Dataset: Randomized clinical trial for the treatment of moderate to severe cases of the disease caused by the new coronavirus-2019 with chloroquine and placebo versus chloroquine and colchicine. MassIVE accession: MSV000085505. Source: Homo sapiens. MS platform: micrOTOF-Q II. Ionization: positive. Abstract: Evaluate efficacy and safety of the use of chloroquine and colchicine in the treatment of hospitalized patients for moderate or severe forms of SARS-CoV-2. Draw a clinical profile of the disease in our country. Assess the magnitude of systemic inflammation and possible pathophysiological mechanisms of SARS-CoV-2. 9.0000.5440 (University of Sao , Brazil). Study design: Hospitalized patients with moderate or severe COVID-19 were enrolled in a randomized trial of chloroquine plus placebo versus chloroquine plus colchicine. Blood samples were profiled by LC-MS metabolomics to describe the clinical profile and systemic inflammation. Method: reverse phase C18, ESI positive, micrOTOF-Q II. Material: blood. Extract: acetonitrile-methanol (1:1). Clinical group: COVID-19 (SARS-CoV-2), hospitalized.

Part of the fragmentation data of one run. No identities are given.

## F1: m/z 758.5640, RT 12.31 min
ions = [
    (758.5724,100),
    (625.0395,16),
    (86.0984,15),
    (742.4382,15),
    (723.1404,14),
    (599.0002,14),
    (127.0825,13),
    (756.5399,12),
    (120.0758,12),
    (306.1483,11),
    (414.7968,11),
    (265.1587,11),
    (136.0711,11),
    (581.9470,11)
]

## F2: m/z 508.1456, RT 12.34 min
ions = [
    (106.0627,100),
    (350.1100,48),
    (114.0289,19),
    (107.0600,16),
    (292.0877,12),
    (264.0901,11),
    (351.1194,11),
    (305.0977,10),
    (324.1336,10),
    (333.0871,9),
    (307.0973,7),
    (160.0419,7),
    (128.0483,5),
    (352.1162,5)
]

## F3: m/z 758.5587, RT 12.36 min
ions = [
    (129.0965,100),
    (120.0741,55),
    (286.0145,48),
    (694.3458,44),
    (508.3716,43),
    (298.6761,43),
    (666.8329,43),
    (101.1031,41),
    (443.1609,36),
    (564.0558,35),
    (613.2322,35),
    (144.0672,34),
    (268.1254,34),
    (388.0004,34)
]

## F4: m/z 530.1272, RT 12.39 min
ions = [
    (486.1371,100),
    (398.0741,20),
    (487.1323,17),
    (327.1099,16),
    (328.0964,13),
    (353.1166,11),
    (458.1279,9),
    (326.0413,8),
    (462.2270,7),
    (106.0621,7),
    (293.0815,6),
    (302.8859,6),
    (319.7885,6),
    (305.9664,6)
]

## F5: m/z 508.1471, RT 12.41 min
ions = [
    (106.0616,100),
    (350.1135,60),
    (351.1175,17),
    (292.0804,14),
    (114.0341,14),
    (324.1260,9),
    (264.1001,9),
    (118.0572,9),
    (352.1025,7),
    (287.0763,5),
    (333.0958,5),
    (121.0111,4)
]

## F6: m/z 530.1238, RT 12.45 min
ions = [
    (486.1397,100),
    (487.1481,19),
    (327.1075,17),
    (458.1473,15),
    (398.0799,15),
    (283.1070,7),
    (415.1513,5),
    (486.3162,5),
    (292.0331,5),
    (351.8839,5),
    (284.8650,5),
    (427.9170,5),
    (468.1185,4),
    (394.9502,4)
]

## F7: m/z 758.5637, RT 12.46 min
ions = [
    (758.5666,100),
    (110.0659,51),
    (102.0516,28),
    (464.8387,20),
    (467.2244,17),
    (496.8568,17),
    (120.0843,17),
    (416.0587,17),
    (596.2440,16),
    (693.3615,16),
    (98.0597,15),
    (98.9882,15),
    (674.2527,15),
    (499.8961,15)
]

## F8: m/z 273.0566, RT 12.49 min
ions = [
    (271.2586,100),
    (115.0287,70),
    (139.0043,63),
    (100.0174,52),
    (101.0156,52),
    (142.9771,50),
    (99.0082,46),
    (99.8855,39),
    (271.0490,39)
]

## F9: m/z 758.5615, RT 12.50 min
ions = [
    (758.5711,100),
    (129.1020,15),
    (110.0649,12),
    (120.0722,11),
    (124.9927,11),
    (277.1085,10),
    (488.9453,9),
    (306.1814,8),
    (584.0581,8),
    (601.8330,8),
    (267.1132,8),
    (560.2020,7),
    (253.1580,7),
    (554.7778,7)
]

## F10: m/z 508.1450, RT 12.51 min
ions = [
    (106.0647,100),
    (350.1147,66),
    (264.0913,23),
    (351.1100,21),
    (114.0005,19),
    (324.1259,17),
    (292.0821,16),
    (118.0605,15),
    (333.0812,11),
    (137.0644,10),
    (160.0401,10),
    (352.1211,6),
    (350.4231,5),
    (350.9369,5)
]

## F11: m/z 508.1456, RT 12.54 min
ions = [
    (106.0629,100),
    (350.1095,86),
    (351.1063,17),
    (264.0906,15),
    (114.0239,13),
    (292.0992,12),
    (107.0634,11),
    (352.1110,11),
    (324.1488,9),
    (99.0855,8),
    (305.1023,6),
    (131.0714,5),
    (128.0749,5),
    (353.2698,5)
]

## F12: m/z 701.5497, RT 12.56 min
ions = [
    (701.5489,100),
    (587.0540,23),
    (120.0809,15),
    (585.0443,12),
    (341.9969,11),
    (322.1915,9),
    (326.1020,9),
    (104.1028,9),
    (584.4330,9),
    (590.0848,9),
    (415.2176,9),
    (324.8979,8),
    (269.1242,8),
    (387.2112,8)
]

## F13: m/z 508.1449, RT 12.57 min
ions = [
    (106.0622,100),
    (350.1146,59),
    (114.0289,17),
    (324.1306,14),
    (264.0948,12),
    (351.1201,11),
    (292.0968,9),
    (116.0368,8),
    (107.0647,7),
    (305.1451,7),
    (349.0981,6),
    (333.0932,6),
    (505.9016,5),
    (311.7741,4)
]

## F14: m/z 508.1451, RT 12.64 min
ions = [
    (106.0655,100),
    (350.1115,51),
    (324.1371,12),
    (292.0916,10),
    (351.1255,9),
    (114.0303,9),
    (264.1065,9),
    (333.0807,9),
    (103.0492,7),
    (137.0683,6),
    (349.1109,5),
    (350.7513,5),
    (160.0439,4),
    (284.0294,4)
]

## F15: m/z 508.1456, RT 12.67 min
ions = [
    (106.0635,100),
    (350.1118,72),
    (324.1407,14),
    (264.0830,12),
    (265.0999,10),
    (107.0619,10),
    (333.0808,10),
    (292.0824,9),
    (305.1201,8),
    (91.0465,8),
    (351.1082,8),
    (114.0030,6),
    (367.2909,6),
    (114.0446,6)
]

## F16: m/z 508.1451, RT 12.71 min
ions = [
    (106.0629,100),
    (350.1098,77),
    (264.0960,12),
    (114.0197,11),
    (324.1338,10),
    (116.0317,8),
    (351.1177,6),
    (305.0897,5),
    (390.8611,5),
    (107.1063,5),
    (292.1045,5),
    (117.0695,5),
    (261.1059,4),
    (123.0137,4)
]

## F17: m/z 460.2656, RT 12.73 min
ions = [
    (119.0817,100),
    (107.0824,33),
    (415.2021,25),
    (281.1317,24),
    (120.0836,13),
    (91.0493,11),
    (451.7615,9),
    (416.2744,8),
    (335.0736,8),
    (302.0318,7),
    (443.2333,7),
    (414.3350,7),
    (108.0869,6),
    (366.8279,6)
]

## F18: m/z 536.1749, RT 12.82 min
ions = [
    (99.0875,100),
    (106.0624,92),
    (350.1128,76),
    (115.0808,27),
    (474.1613,26),
    (276.1304,24),
    (475.1701,20),
    (100.0798,18),
    (118.0632,17),
    (114.9950,14),
    (322.1131,13),
    (488.7716,13),
    (114.0247,11),
    (378.1324,11)
]

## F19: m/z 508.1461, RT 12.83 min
ions = [
    (106.0609,100),
    (350.1178,53),
    (324.1283,27),
    (114.0292,15),
    (118.0570,14),
    (264.0955,9),
    (439.2303,8),
    (116.0286,7),
    (115.0985,7),
    (379.8655,7),
    (333.1037,6),
    (343.7775,6),
    (395.8618,6),
    (437.8429,5)
]

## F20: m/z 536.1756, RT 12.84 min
ions = [
    (99.0864,100),
    (106.0634,98),
    (350.1094,86),
    (464.1832,23),
    (292.1196,23),
    (474.1622,20),
    (100.0696,19),
    (475.1736,19),
    (276.1340,14),
    (107.0631,13),
    (417.9241,13),
    (171.1645,12),
    (351.1207,11),
    (419.8672,11)
]

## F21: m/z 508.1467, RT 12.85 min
ions = [
    (106.0636,100),
    (350.1088,70),
    (292.0878,16),
    (333.0970,12),
    (438.2091,11),
    (114.0313,9),
    (118.0599,9),
    (325.1182,7),
    (104.0441,6),
    (115.0502,6),
    (305.0255,6),
    (430.9313,6),
    (506.3416,6),
    (99.0834,6)
]

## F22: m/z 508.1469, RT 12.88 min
ions = [
    (106.0633,100),
    (350.1120,61),
    (324.1340,21),
    (264.0915,19),
    (114.0292,12),
    (352.1139,11),
    (116.0276,11),
    (292.1072,10),
    (118.0549,10),
    (349.1020,8),
    (107.0653,7),
    (371.8143,7),
    (109.0806,7),
    (304.0951,7)
]

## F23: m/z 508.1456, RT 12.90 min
ions = [
    (106.0637,100),
    (350.1132,43),
    (351.1158,13),
    (324.1364,9),
    (147.9695,7),
    (276.1606,6),
    (109.0830,6),
    (463.9072,6),
    (201.1242,6),
    (476.3705,6),
    (96.0802,6),
    (392.9274,6),
    (114.0291,6),
    (363.0967,6)
]

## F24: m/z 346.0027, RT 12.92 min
ions = [
    (327.1912,100),
    (97.0696,88),
    (302.0053,52),
    (328.3040,35),
    (130.0733,33),
    (112.0979,31),
    (287.0426,29),
    (95.0961,27),
    (111.0870,27),
    (136.0671,25),
    (91.0471,25),
    (258.0675,23),
    (303.0140,23),
    (304.0594,18)
]

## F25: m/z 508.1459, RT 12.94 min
ions = [
    (106.0630,100),
    (350.1132,36),
    (107.0607,14),
    (264.0845,12),
    (121.0082,11),
    (119.0629,9),
    (438.2256,9),
    (324.1303,9),
    (325.1322,9),
    (114.0339,8),
    (500.2766,8),
    (448.0741,8),
    (344.3115,8),
    (333.0927,7)
]

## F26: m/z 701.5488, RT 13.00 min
ions = [
    (701.5458,100),
    (104.1120,14),
    (683.5622,12),
    (98.9775,11),
    (124.0383,7),
    (619.8557,7),
    (125.9999,6),
    (371.1198,6),
    (623.7412,6),
    (474.7048,6),
    (184.0654,6),
    (508.0674,6),
    (521.8651,6),
    (112.1247,6)
]

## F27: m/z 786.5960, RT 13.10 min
ions = [
    (786.5884,100),
    (439.9931,6),
    (184.0886,6),
    (124.9947,6),
    (696.0764,6),
    (421.8767,5),
    (110.0658,5),
    (380.2081,5),
    (536.9724,5),
    (717.7236,5),
    (104.1036,4),
    (315.3757,4),
    (116.0645,4),
    (540.2581,4)
]

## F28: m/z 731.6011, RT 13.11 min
ions = [
    (731.5999,100),
    (124.9956,27),
    (465.0509,12),
    (418.8979,11),
    (636.6948,11),
    (357.9431,10),
    (391.1302,10),
    (633.4941,9),
    (679.4200,9),
    (706.8812,9),
    (717.9453,9),
    (465.8075,9),
    (612.7714,9),
    (672.7589,9)
]

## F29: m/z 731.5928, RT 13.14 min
ions = [
    (731.5840,100),
    (729.5671,19),
    (471.9657,17),
    (300.1392,16),
    (263.9851,15),
    (698.9870,15),
    (371.8999,14),
    (568.8520,14),
    (647.2523,14),
    (669.0178,14),
    (138.0449,14),
    (484.3169,14),
    (693.1860,14),
    (406.9167,13)
]

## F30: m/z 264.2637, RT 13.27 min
ions = [
    (264.2635,100),
    (93.0557,52),
    (166.1453,21)
]

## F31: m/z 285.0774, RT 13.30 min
ions = [
    (285.0747,100),
    (154.0408,6),
    (119.0745,6),
    (127.0150,5),
    (117.0512,5),
    (116.0421,5),
    (116.9926,4),
    (230.0629,4),
    (193.0843,3),
    (104.0503,3),
    (257.1045,2),
    (118.0595,2),
    (259.1045,2),
    (152.9780,2)
]

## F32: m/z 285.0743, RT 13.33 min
ions = [
    (285.0779,100),
    (117.0569,14),
    (130.0457,7),
    (113.9714,6),
    (143.0563,6),
    (269.0302,5),
    (127.0027,5),
    (165.0676,4),
    (242.0574,4),
    (119.0609,3),
    (118.0603,3),
    (243.0410,3),
    (259.0995,3),
    (283.1523,2)
]

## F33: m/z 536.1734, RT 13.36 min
ions = [
    (106.0626,100),
    (99.0907,42),
    (350.1221,30),
    (105.0631,28),
    (100.0651,22),
    (114.0410,18),
    (320.1001,17),
    (299.0701,16),
    (476.1275,15),
    (351.9077,14),
    (333.1665,14),
    (333.0713,14),
    (115.0884,13),
    (351.1619,13)
]

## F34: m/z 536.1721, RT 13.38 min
ions = [
    (106.0643,100),
    (99.0890,56),
    (350.1091,52),
    (118.0582,32),
    (105.0746,17),
    (123.0636,17),
    (342.0112,17),
    (469.0591,16),
    (115.9468,15),
    (375.9565,15),
    (459.3091,15),
    (444.6638,15),
    (100.0762,15),
    (403.2422,15)
]

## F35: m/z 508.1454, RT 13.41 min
ions = [
    (350.1149,100),
    (106.0708,48),
    (324.1324,41),
    (114.0378,23),
    (354.9591,16),
    (425.8219,16),
    (100.0675,15),
    (304.8583,13),
    (104.1125,12),
    (455.1216,12),
    (135.9734,11),
    (350.0004,11),
    (506.3621,11),
    (464.8661,11)
]

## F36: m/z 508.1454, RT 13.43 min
ions = [
    (106.0555,100),
    (350.1137,75),
    (324.1386,62),
    (349.0793,33),
    (355.8260,20),
    (339.0724,19),
    (93.0594,17),
    (430.9285,17),
    (325.1356,17),
    (268.9266,16),
    (332.0721,16),
    (433.9192,15),
    (373.7913,14),
    (326.1297,14)
]

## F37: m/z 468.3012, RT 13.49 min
ions = [
    (468.3018,100),
    (450.2846,34),
    (104.1054,25),
    (285.2343,11),
    (451.2961,10),
    (105.1099,7),
    (124.9969,5),
    (94.0642,4),
    (370.2693,4),
    (402.8952,4),
    (414.2811,4),
    (429.8688,4),
    (393.0854,3),
    (434.1025,3)
]

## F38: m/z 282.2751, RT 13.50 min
ions = [
    (124.0437,100),
    (118.0645,97),
    (237.0638,97),
    (105.0855,95),
    (280.0984,92),
    (128.0630,66),
    (257.0786,55),
    (173.1630,47),
    (187.8084,34),
    (206.0535,21)
]

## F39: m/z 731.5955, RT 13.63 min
ions = [
    (731.6022,100),
    (552.9128,11),
    (632.8650,10),
    (381.1593,9),
    (671.9423,9),
    (365.0221,9),
    (377.8193,9),
    (498.8807,9),
    (614.0485,9),
    (616.0947,9),
    (575.0763,9),
    (305.1811,8),
    (413.2873,8),
    (519.8754,8)
]

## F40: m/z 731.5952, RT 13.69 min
ions = [
    (731.5954,100),
    (729.5758,29),
    (104.1200,15),
    (421.1985,14),
    (596.1146,14),
    (124.9957,13),
    (184.0696,12),
    (278.1649,12),
    (667.0314,12),
    (460.1212,11),
    (471.9091,11),
    (475.3123,11),
    (515.9068,11),
    (401.8946,10)
]

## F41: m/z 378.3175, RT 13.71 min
ions = [
    (145.1180,100),
    (264.2555,23),
    (332.0821,16),
    (348.9435,16),
    (219.7644,12),
    (289.2189,12),
    (362.3029,11),
    (296.0560,10),
    (195.9874,9),
    (272.9706,8),
    (284.2957,8),
    (318.1451,7),
    (341.3228,4)
]

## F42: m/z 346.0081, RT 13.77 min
ions = [
    (302.0260,100),
    (307.8807,69),
    (99.0896,44),
    (111.0914,43),
    (306.8627,41),
    (298.9399,34),
    (112.0941,33),
    (344.3290,31),
    (264.9473,23),
    (66.9379,18),
    (327.2282,15),
    (319.8978,10)
]

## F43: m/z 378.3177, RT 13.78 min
ions = [
    (145.1204,100),
    (264.2746,81),
    (141.0610,40),
    (127.1395,39),
    (311.8860,30),
    (313.8796,29),
    (146.1513,28),
    (289.2439,26),
    (361.3988,26),
    (107.0755,25),
    (260.9704,19),
    (335.0139,17),
    (347.7566,13),
    (80.0096,11)
]

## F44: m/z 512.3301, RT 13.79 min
ions = [
    (512.3275,100),
    (104.1062,24),
    (124.9940,17),
    (324.1448,10),
    (464.8875,9),
    (494.3140,7),
    (325.1367,6),
    (105.0573,5),
    (279.8119,5),
    (364.1574,5),
    (350.1076,5),
    (368.7838,5),
    (337.2133,5),
    (106.0640,5)
]

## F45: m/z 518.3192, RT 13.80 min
ions = [
    (518.3121,100),
    (104.1020,52),
    (124.9958,21),
    (86.0912,16),
    (384.8204,14),
    (273.9251,12),
    (311.2647,10),
    (310.1618,10),
    (314.8911,10),
    (474.1923,9),
    (501.3294,9),
    (354.8235,9),
    (413.8578,9),
    (471.8735,9)
]

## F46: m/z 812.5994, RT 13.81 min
ions = [
    (628.5273,100),
    (710.7071,93),
    (627.5311,85),
    (324.0948,84),
    (346.0138,84),
    (502.3265,82),
    (109.1105,76),
    (560.8152,75),
    (300.0754,73),
    (414.2192,71),
    (340.0035,69),
    (395.9316,67),
    (350.1229,60),
    (527.8680,58)
]

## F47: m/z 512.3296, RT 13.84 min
ions = [
    (512.3309,100),
    (104.1038,22),
    (494.3106,7),
    (324.1374,5),
    (124.9925,5),
    (98.9796,4),
    (436.4697,4),
    (106.0595,4),
    (352.1655,4),
    (495.3419,3),
    (105.1061,3),
    (467.1649,3),
    (124.0776,3),
    (321.1657,3)
]

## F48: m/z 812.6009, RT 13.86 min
ions = [
    (125.0000,100),
    (812.5958,99),
    (628.5479,58),
    (184.0712,42),
    (458.7941,35),
    (104.0984,33),
    (185.0809,32),
    (569.8275,31),
    (93.9290,29),
    (645.7452,29),
    (627.5555,29),
    (153.0470,28),
    (422.8433,28),
    (355.3077,27)
]

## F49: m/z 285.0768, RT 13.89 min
ions = [
    (285.0759,100),
    (257.1107,6),
    (118.0658,6),
    (104.0375,5),
    (114.0310,4),
    (110.9965,3),
    (116.0424,3),
    (193.0959,3),
    (92.9285,3),
    (99.0163,3),
    (125.0083,3),
    (254.0253,3),
    (270.0453,2),
    (115.9588,2)
]

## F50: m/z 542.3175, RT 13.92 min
ions = [
    (542.3107,100),
    (124.9927,19),
    (104.1016,16),
    (335.8819,12),
    (105.0668,11),
    (333.0899,10),
    (354.0593,9),
    (228.9158,9),
    (363.8914,9),
    (93.0628,8),
    (526.3433,8),
    (540.6034,8),
    (364.9712,8),
    (403.9709,8)
]

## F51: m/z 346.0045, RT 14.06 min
ions = [
    (302.0237,100),
    (99.0872,90),
    (112.0907,56),
    (287.9424,38),
    (99.9404,38),
    (260.9339,36),
    (120.0980,35),
    (129.9336,30),
    (327.0817,28),
    (327.1869,27),
    (281.7147,16)
]

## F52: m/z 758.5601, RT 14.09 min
ions = [
    (758.5567,100),
    (184.0861,6),
    (104.1135,4),
    (567.9701,3),
    (429.8831,3),
    (496.3325,3),
    (579.7670,3),
    (573.4012,3),
    (409.2726,3),
    (699.1467,3),
    (124.9973,2),
    (390.1660,2),
    (754.5804,2),
    (646.1163,2)
]

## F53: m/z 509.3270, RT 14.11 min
ions = [
    (324.1337,100),
    (125.0014,80),
    (106.0556,47),
    (99.0851,42),
    (319.1508,27),
    (436.2414,21),
    (319.9763,21),
    (488.1275,21),
    (253.7492,20),
    (327.2701,20),
    (430.9330,19),
    (104.1044,19),
    (98.9784,18),
    (496.8314,18)
]

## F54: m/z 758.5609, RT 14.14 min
ions = [
    (758.5557,100),
    (104.1129,4),
    (98.9780,3),
    (420.2967,3),
    (675.0485,3),
    (313.2507,3),
    (334.1315,3),
    (755.5910,3),
    (105.1041,3),
    (111.1145,3),
    (498.3099,3),
    (724.6567,3),
    (541.9110,3),
    (338.3191,3)
]

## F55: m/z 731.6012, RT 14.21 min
ions = [
    (731.5981,100),
    (125.0021,12),
    (649.1586,10),
    (294.9664,7),
    (173.0195,7),
    (304.9705,7),
    (500.2502,7),
    (728.8060,7),
    (351.0034,6),
    (363.2640,6),
    (557.8159,6),
    (629.8679,6),
    (390.3072,6),
    (661.8351,6)
]

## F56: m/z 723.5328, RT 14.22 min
ions = [
    (723.5341,100),
    (687.0853,16),
    (665.4739,14),
    (691.0314,14),
    (326.0672,14),
    (655.2383,14),
    (462.8723,13),
    (664.4343,13),
    (325.8400,12),
    (542.9540,12),
    (671.1776,11),
    (564.5854,11),
    (575.8946,11),
    (279.2519,11)
]

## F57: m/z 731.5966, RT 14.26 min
ions = [
    (731.5958,100),
    (114.0720,10),
    (298.0247,9),
    (700.5529,8),
    (184.0647,7),
    (624.4172,7),
    (377.9932,7),
    (275.0583,7),
    (713.5698,7),
    (339.3289,7),
    (594.5585,7),
    (696.2499,6),
    (473.0926,6),
    (516.4169,6)
]

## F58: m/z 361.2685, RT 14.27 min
ions = [
    (302.0298,100),
    (94.0577,36),
    (346.0136,33),
    (301.0078,31),
    (359.3047,31),
    (271.3322,28),
    (299.0090,26),
    (343.0285,26),
    (258.0240,25),
    (342.1918,23),
    (259.8010,7),
    (303.0126,7)
]

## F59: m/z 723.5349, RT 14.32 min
ions = [
    (723.5347,100),
    (664.4568,43),
    (665.4406,26),
    (540.2720,13),
    (362.9187,10),
    (482.2152,10),
    (384.9878,10),
    (470.8867,10),
    (502.4583,9),
    (283.9735,9),
    (361.2734,9),
    (361.9592,9),
    (417.3885,9),
    (423.2174,8)
]

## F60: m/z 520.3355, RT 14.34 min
ions = [
    (520.3301,100),
    (104.0959,27),
    (98.9776,24),
    (124.9996,21),
    (502.3311,14),
    (503.3136,13),
    (337.2683,11),
    (342.0102,8),
    (125.9979,7),
    (437.7949,7),
    (115.0205,6),
    (184.0643,6),
    (404.0130,6),
    (106.0620,6)
]

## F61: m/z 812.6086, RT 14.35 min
ions = [
    (629.5417,100),
    (628.5114,51),
    (783.4689,51),
    (120.0764,46),
    (662.1201,44),
    (448.1843,40),
    (445.3082,39),
    (684.7358,39),
    (264.2550,37),
    (485.9944,35),
    (620.3254,35),
    (687.4037,35),
    (742.2498,35),
    (381.0753,34)
]

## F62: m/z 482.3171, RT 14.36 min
ions = [
    (482.3179,100),
    (104.1007,37),
    (464.3113,22),
    (324.1290,15),
    (465.3237,12),
    (377.9846,6),
    (98.9855,5),
    (367.0404,5),
    (312.9701,5),
    (367.9746,4),
    (279.1254,4),
    (421.1001,4),
    (124.9933,3),
    (287.0373,3)
]

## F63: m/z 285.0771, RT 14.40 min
ions = [
    (285.0743,100),
    (105.0510,4),
    (125.0102,4),
    (117.0665,4),
    (97.0900,4),
    (90.0400,4),
    (111.9182,3),
    (119.0764,3),
    (206.0967,3),
    (257.0737,3),
    (274.8139,3),
    (116.0441,3),
    (123.0620,2),
    (143.0474,2)
]

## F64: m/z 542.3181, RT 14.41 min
ions = [
    (483.2395,100),
    (124.9951,98),
    (104.1033,84),
    (184.0813,61),
    (103.0337,42),
    (109.0635,42),
    (436.8136,40),
    (354.9572,39),
    (528.0005,39),
    (107.0849,36),
    (412.9348,36),
    (130.0525,33),
    (98.9744,31),
    (370.1584,31)
]

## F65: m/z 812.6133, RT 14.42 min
ions = [
    (492.0726,100),
    (500.2844,94),
    (723.5287,92),
    (460.1448,87),
    (660.1312,87),
    (104.1018,83),
    (115.0886,83),
    (341.3123,81),
    (499.9045,79),
    (562.0436,71),
    (520.3172,69),
    (673.1760,69),
    (263.9864,67),
    (467.9571,63)
]

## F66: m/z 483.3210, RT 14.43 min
ions = [
    (483.3231,100),
    (104.1040,88),
    (464.3086,36),
    (124.9988,33),
    (350.1203,23),
    (324.1346,19),
    (286.0745,18),
    (415.0485,17),
    (380.0487,17),
    (368.9413,16),
    (279.1667,14),
    (281.9879,14),
    (106.0547,13),
    (307.1227,13)
]

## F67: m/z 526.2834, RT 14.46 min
ions = [
    (385.2719,100),
    (481.2162,37),
    (386.2697,28),
    (387.2826,13),
    (350.1281,12),
    (524.2650,12),
    (463.2202,11),
    (508.2620,10),
    (482.2377,8),
    (316.9326,8),
    (514.8533,8),
    (464.2066,7),
    (389.2805,6),
    (351.1030,6)
]

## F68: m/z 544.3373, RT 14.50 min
ions = [
    (124.9956,100),
    (86.0876,24),
    (98.9802,24),
    (104.1051,20),
    (120.0777,19),
    (542.3292,18),
    (306.8492,17),
    (184.0646,16),
    (378.9212,16),
    (442.8822,15),
    (344.9144,14),
    (485.2048,14),
    (498.2240,13),
    (337.2622,13)
]

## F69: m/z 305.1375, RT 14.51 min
ions = [
    (109.0243,100),
    (193.0135,45),
    (143.0806,35),
    (295.0615,35),
    (151.9616,15),
    (150.9107,13)
]

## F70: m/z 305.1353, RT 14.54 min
ions = [
    (109.0231,100),
    (91.0444,70),
    (107.0640,61)
]

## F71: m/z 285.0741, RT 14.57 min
ions = [
    (285.0769,100),
    (118.0565,8),
    (125.0162,4),
    (117.0567,3),
    (150.0239,3),
    (141.0201,2),
    (98.9926,2),
    (104.0388,2),
    (258.0847,2),
    (130.0317,1)
]

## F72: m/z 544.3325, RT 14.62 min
ions = [
    (544.3314,100),
    (104.1037,63),
    (483.2411,56),
    (542.3160,38),
    (124.9960,14),
    (484.2543,9),
    (526.3266,7),
    (485.2369,5),
    (98.9821,3),
    (331.8766,3),
    (432.1824,3),
    (333.1696,3),
    (331.2120,3),
    (415.1396,3)
]

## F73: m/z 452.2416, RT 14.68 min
ions = [
    (313.2675,100),
    (104.1021,53),
    (124.9954,33),
    (434.2275,18),
    (98.9762,16),
    (314.2718,12),
    (346.0107,9),
    (131.0800,8),
    (255.0800,8),
    (434.3582,7),
    (95.0802,7),
    (435.2150,6),
    (335.1497,6),
    (266.8607,6)
]

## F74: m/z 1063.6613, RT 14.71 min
ions = [
    (1063.6699,100),
    (104.1051,61),
    (544.3330,58),
    (520.3376,55),
    (545.3434,22),
    (521.3318,18),
    (502.3236,14),
    (483.2325,8),
    (522.3326,6),
    (105.1100,6),
    (526.3214,5),
    (1061.6443,5),
    (543.3174,5),
    (542.3381,4)
]

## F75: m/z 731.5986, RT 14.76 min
ions = [
    (731.6022,100),
    (104.1018,17),
    (544.3314,9),
    (300.2157,6),
    (698.4055,6),
    (507.8967,6),
    (323.0890,6),
    (518.3484,6),
    (388.1638,6),
    (627.1929,6),
    (686.1980,5),
    (600.2789,5),
    (729.5817,5),
    (566.3248,5)
]

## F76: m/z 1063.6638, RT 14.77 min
ions = [
    (104.1016,100),
    (544.3347,70),
    (1063.6764,57),
    (521.3340,46),
    (520.3381,41),
    (425.0090,15),
    (483.2155,15),
    (526.3218,14),
    (391.2993,13),
    (905.5599,13),
    (545.3478,12),
    (415.0226,11),
    (850.2014,11),
    (307.2499,11)
]

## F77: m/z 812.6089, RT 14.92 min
ions = [
    (628.5296,100),
    (502.3222,86),
    (627.5198,82),
    (217.1049,72),
    (629.5844,70),
    (102.0862,66),
    (127.0522,66),
    (777.9601,66),
    (540.3144,65),
    (243.9490,63),
    (578.3359,61),
    (624.9076,59),
    (357.9250,58),
    (796.0883,56)
]

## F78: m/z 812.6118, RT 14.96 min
ions = [
    (812.6077,100),
    (628.5236,80),
    (518.3082,46),
    (304.1427,31),
    (777.3797,31),
    (458.3265,29),
    (163.0854,27),
    (313.2662,26),
    (368.1571,25),
    (615.2508,25),
    (263.1626,24),
    (289.0108,23),
    (435.4856,23),
    (556.8292,23)
]

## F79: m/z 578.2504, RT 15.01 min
ions = [
    (322.0125,100),
    (268.0020,71),
    (484.0599,57),
    (344.8936,51),
    (329.9694,50),
    (491.9338,46),
    (533.8795,45),
    (339.2777,43),
    (517.2239,41),
    (439.1156,40),
    (467.9600,39),
    (340.8738,38),
    (421.1858,38),
    (274.0910,36)
]

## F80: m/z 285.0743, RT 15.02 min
ions = [
    (285.0728,100),
    (111.9979,10),
    (91.0517,9),
    (253.0368,5),
    (127.0336,5),
    (116.0469,5),
    (118.0570,5),
    (117.0549,4),
    (92.0481,3),
    (119.0870,3),
    (259.8231,3),
    (194.1461,2),
    (283.1157,2),
    (269.0435,2)
]

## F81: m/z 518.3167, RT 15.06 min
ions = [
    (518.3114,100),
    (459.2548,71),
    (502.3083,28),
    (124.9959,24),
    (460.2492,16),
    (361.0276,14),
    (404.2323,14),
    (261.0239,12),
    (444.0692,11),
    (104.1192,10),
    (431.9556,10),
    (112.0963,9),
    (313.2525,9),
    (412.0735,9)
]

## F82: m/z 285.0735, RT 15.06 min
ions = [
    (285.0757,100),
    (118.0583,5),
    (116.0473,3),
    (165.0673,3),
    (101.0131,3),
    (157.0631,3),
    (143.0598,3),
    (88.9403,2),
    (156.0301,2),
    (125.0020,2),
    (257.0937,2),
    (258.0916,1),
    (116.8370,1),
    (128.8603,1)
]

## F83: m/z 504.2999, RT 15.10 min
ions = [
    (363.2863,100),
    (361.2661,17),
    (364.2834,17),
    (319.1194,12),
    (139.0716,11),
    (308.9535,10),
    (484.1866,10),
    (395.1212,9),
    (298.9378,9),
    (390.9843,9),
    (103.0303,9),
    (382.2808,8),
    (398.1059,8),
    (425.2073,8)
]

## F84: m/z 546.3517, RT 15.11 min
ions = [
    (429.2431,100),
    (184.0838,98),
    (446.8139,98),
    (392.8067,96),
    (432.7962,88),
    (126.0087,86),
    (347.0013,80),
    (412.9369,78),
    (472.8413,78),
    (216.1824,76),
    (343.8999,75),
    (544.3571,73),
    (124.9927,71),
    (455.1877,71)
]

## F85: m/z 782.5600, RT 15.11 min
ions = [
    (782.5645,100),
    (104.1027,36),
    (124.9984,36),
    (525.2770,28),
    (184.0655,22),
    (668.2891,20),
    (403.8687,19),
    (625.1561,19),
    (313.2715,18),
    (384.9609,18),
    (381.1953,17),
    (664.9898,16),
    (601.5110,15),
    (266.9922,15)
]

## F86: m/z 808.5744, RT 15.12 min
ions = [
    (808.5690,100),
    (627.5153,39),
    (129.1001,37),
    (457.7860,35),
    (125.0077,34),
    (316.1677,33),
    (660.9130,33),
    (370.1718,31),
    (732.0265,31),
    (462.1982,29),
    (605.1861,28),
    (503.2858,27),
    (102.0922,27),
    (449.2257,26)
]

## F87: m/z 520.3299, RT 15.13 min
ions = [
    (520.3330,100),
    (104.1009,62),
    (459.2290,38),
    (400.0735,18),
    (313.2666,18),
    (504.3383,17),
    (377.2505,16),
    (460.2356,15),
    (341.8609,15),
    (457.3037,14),
    (259.0633,13),
    (315.7871,13),
    (336.2467,13),
    (454.8005,13)
]

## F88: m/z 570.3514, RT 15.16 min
ions = [
    (570.3450,100),
    (104.1026,31),
    (552.3528,7),
    (470.8596,5),
    (528.0286,4),
    (105.1319,4),
    (486.9373,4),
    (295.8018,4),
    (555.0071,4),
    (384.9590,4),
    (545.1237,4),
    (506.8328,4),
    (546.9471,4),
    (567.7716,4)
]

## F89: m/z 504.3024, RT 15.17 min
ions = [
    (363.2835,100),
    (364.2983,36),
    (112.0989,16),
    (459.1531,16),
    (366.2631,15),
    (397.1726,13),
    (104.1017,12),
    (431.0818,12),
    (242.9523,12),
    (436.8871,11),
    (117.9637,11),
    (350.9913,10),
    (487.3519,10),
    (396.1331,9)
]

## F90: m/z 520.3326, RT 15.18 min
ions = [
    (104.1009,100),
    (520.3289,98),
    (459.2333,61),
    (518.3014,22),
    (375.8274,19),
    (390.8537,19),
    (363.9899,18),
    (503.3175,18),
    (292.8910,18),
    (437.8895,17),
    (115.0442,16),
    (383.8648,16),
    (313.3342,15),
    (435.6717,15)
]

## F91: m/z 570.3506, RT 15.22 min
ions = [
    (570.3507,100),
    (104.1027,35),
    (552.3388,19),
    (568.3069,9),
    (124.9966,7),
    (504.9987,7),
    (526.1257,6),
    (303.0320,6),
    (422.1193,6),
    (553.3953,6),
    (558.6451,6),
    (105.0576,6),
    (91.0515,5),
    (258.1047,5)
]
